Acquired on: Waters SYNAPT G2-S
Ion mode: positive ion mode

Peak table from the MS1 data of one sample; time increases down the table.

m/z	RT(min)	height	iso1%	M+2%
193.131	4.99	3.2e2	-	-
231.138	4.99	2.9e2	-	-
255.943	4.99	2.3e2	-	-
109.101	4.99	2.1e2	-	-
171.099	4.99	1.6e2	-	-
250.900	5.05	4.9e2	-	-
191.143	5.05	4.7e2	-	-
187.126	5.05	4.2e2	-	-
209.080	5.05	2.6e2	-	-
129.982	5.05	2.5e2	-	-
189.046	5.05	1.5e2	-	-
149.023	5.13	8.7e2	-	-
253.143	5.13	8.6e2	-	-
141.959	5.13	8.4e2	-	-
218.928	5.13	8.0e2	-	-
117.935	5.13	7.2e2	-	-
131.962	5.13	4.7e2	-	-
153.066	5.13	4.2e2	-	-
179.917	5.13	4.0e2	-	-
137.096	5.13	3.5e2	-	-
196.912	5.13	3.0e2	-	-
121.028	5.13	2.9e2	-	-
127.977	5.13	2.6e2	-	-
101.965	5.13	2.5e2	-	-
236.939	5.18	9.6e2	-	-
112.956	5.18	8.5e2	-	-
181.932	5.18	8.4e2	-	-
208.944	5.18	8.3e2	-	-
230.144	5.18	6.7e2	-	-
116.951	5.18	6.4e2	-	-
140.068	5.18	5.1e2	-	-
145.977	5.18	3.5e2	-	-
207.100	5.18	3.5e2	-	-
184.885	5.18	2.7e2	-	-
309.936	5.18	2.4e2	-	-
124.964	5.18	2.2e2	-	-
337.160	5.18	1.8e2	-	-
322.890	5.18	1.5e2	-	-
237.934	5.26	7.3e2	-	-
180.102	5.26	5.0e2	-	-
136.931	5.26	4.5e2	-	-
286.920	5.26	4.3e2	-	-
214.917	5.26	3.9e2	-	-
135.992	5.26	3.6e2	-	-
133.065	5.26	2.8e2	-	-
149.906	5.26	2.8e2	-	-
245.894	5.32	7.0e2	-	-
194.118	5.32	6.4e2	-	-
465.166	5.32	6.2e2	-	-
226.966	5.32	5.0e2	-	-
130.978	5.32	4.6e2	-	-
194.928	5.32	2.8e2	-	-
254.023	5.38	9.1e2	-	-
170.096	5.38	9.0e2	-	-
299.161	5.38	6.5e2	-	-
209.926	5.38	6.2e2	-	-
349.036	5.38	4.8e2	-	-
177.967	5.38	4.8e2	-	-
223.095	5.38	4.6e2	-	-
166.084	5.38	4.1e2	-	-
307.153	5.38	4.1e2	-	-
287.100	5.38	3.9e2	-	-
163.075	5.46	7.2e2	-	-
156.077	5.46	4.6e2	-	-
141.067	5.46	3.7e2	-	-
111.968	5.46	3.4e2	-	-
205.124	5.46	2.4e2	-	-
182.059	5.46	2.3e2	-	-
221.154	5.51	6.6e2	-	-
279.156	5.51	5.5e2	-	-
226.151	5.51	5.1e2	-	-
127.974	5.51	2.4e2	-	-
223.909	5.51	2.4e2	-	-
249.147	5.59	9.5e2	-	-
147.117	5.59	9.4e2	-	-
239.057	5.59	8.3e2	-	-
425.178	5.59	7.8e2	-	-
159.117	5.59	6.8e2	-	-
203.143	5.59	6.0e2	-	-
173.132	5.59	5.4e2	-	-
149.132	5.59	4.3e2	-	-
175.148	5.59	4.1e2	-	-
197.131	5.59	3.5e2	-	-
102.955	5.59	2.0e2	-	-
101.940	5.65	5.7e2	-	-
373.147	5.65	5.1e2	-	-
209.190	5.65	4.2e2	-	-
251.161	5.65	3.2e2	-	-
173.078	5.73	8.4e2	-	-
221.117	5.73	8.0e2	-	-
130.050	5.73	6.8e2	-	-
117.070	5.73	5.7e2	-	-
133.101	5.73	5.6e2	-	-
269.137	5.73	4.8e2	-	-
207.138	5.73	2.7e2	-	-
160.962	5.73	2.6e2	-	-
135.117	5.79	9.6e2	-	-
165.054	5.79	8.8e2	-	-
145.102	5.79	8.0e2	-	-
119.086	5.79	6.2e2	-	-
217.122	5.79	5.7e2	-	-
118.066	5.79	5.5e2	-	-
301.073	5.79	5.3e2	-	-
107.086	5.79	5.0e2	-	-
219.174	5.79	4.9e2	-	-
201.164	5.79	4.3e2	-	-
147.080	5.93	6.2e2	-	-
237.089	5.99	7.1e2	-	-
195.040	6.21	4.3e2	-	-
245.055	6.27	8.1e2	-	-
233.024	6.27	7.1e2	-	-
133.012	6.27	6.2e2	-	-
215.059	6.27	5.2e2	-	-
189.091	6.27	4.2e2	-	-
221.067	6.33	9.6e2	-	-
239.068	6.33	9.5e2	-	-
185.058	6.33	8.8e2	-	-
128.011	6.33	7.7e2	-	-
209.070	6.33	5.8e2	-	-
161.068	6.41	9.0e2	-	-
118.018	6.41	8.6e2	-	-
141.927	6.41	8.0e2	-	-
171.081	6.41	6.9e2	-	-
141.013	6.41	5.3e2	-	-
325.069	6.41	4.1e2	-	-
179.072	6.47	4.6e2	-	-
319.060	6.55	5.0e2	-	-
307.065	6.55	4.6e2	-	-
301.074	6.69	4.6e2	-	-
281.175	6.75	8.0e2	-	-
175.112	6.75	7.4e2	-	-
193.122	6.75	6.6e2	-	-
129.067	6.75	4.2e2	-	-
135.117	6.81	9.4e2	-	-
495.220	6.81	9.1e2	-	-
515.278	6.81	7.6e2	-	-
217.032	6.81	7.4e2	-	-
273.182	6.81	7.2e2	-	-
171.116	6.81	6.5e2	-	-
375.178	6.81	6.3e2	-	-
531.218	6.81	6.1e2	-	-
221.117	6.81	5.9e2	-	-
393.222	6.81	5.3e2	-	-
205.159	6.81	5.1e2	-	-
195.087	6.81	5.1e2	-	-
377.192	6.81	5.0e2	-	-
375.214	6.81	4.9e2	-	-
301.178	6.81	4.5e2	-	-
261.147	6.81	4.5e2	-	-
185.132	6.81	3.7e2	-	-
231.136	6.81	3.4e2	-	-
497.232	6.81	2.9e2	-	-
149.132	6.89	9.7e2	-	-
349.199	6.89	9.5e2	-	-
144.992	6.89	9.3e2	-	-
109.101	6.89	8.7e2	-	-
463.190	6.89	8.7e2	-	-
187.148	6.89	8.5e2	-	-
347.184	6.89	8.0e2	-	-
141.070	6.89	8.0e2	-	-
415.193	6.89	7.3e2	-	-
307.150	6.89	6.6e2	-	-
227.126	6.89	5.5e2	-	-
291.194	6.89	4.8e2	-	-
189.128	6.89	4.6e2	-	-
309.206	6.89	3.8e2	-	-
317.209	6.95	7.5e2	-	-
535.247	6.95	6.4e2	-	-
195.912	6.95	5.9e2	-	-
195.100	6.95	4.5e2	-	-
141.959	6.95	4.1e2	-	-
310.203	6.95	3.7e2	-	-
251.162	7.03	8.6e2	-	-
459.195	7.03	8.2e2	-	-
379.210	7.03	8.0e2	-	-
199.148	7.03	7.9e2	-	-
165.091	7.03	7.4e2	-	-
339.267	7.03	5.9e2	-	-
361.197	7.03	5.1e2	-	-
275.202	7.03	4.4e2	-	-
377.228	7.09	9.5e2	-	-
483.251	7.09	9.4e2	-	-
536.247	7.17	7.8e2	-	-
382.256	7.17	7.0e2	-	-
479.262	7.17	5.5e2	-	-
467.221	7.17	5.5e2	-	-
279.229	7.22	9.0e2	-	-
447.249	7.22	7.5e2	-	-
485.268	7.22	6.6e2	-	-
486.262	7.22	4.7e2	-	-
308.205	7.22	4.4e2	-	-
201.956	7.22	4.0e2	-	-
133.974	7.22	3.7e2	-	-
533.232	7.28	8.0e2	-	-
140.068	7.28	5.4e2	-	-
350.249	7.28	3.5e2	-	-
515.218	7.28	3.0e2	-	-
287.198	7.28	2.5e2	-	-
209.939	7.28	2.2e2	-	-
299.200	7.36	3.4e2	-	-
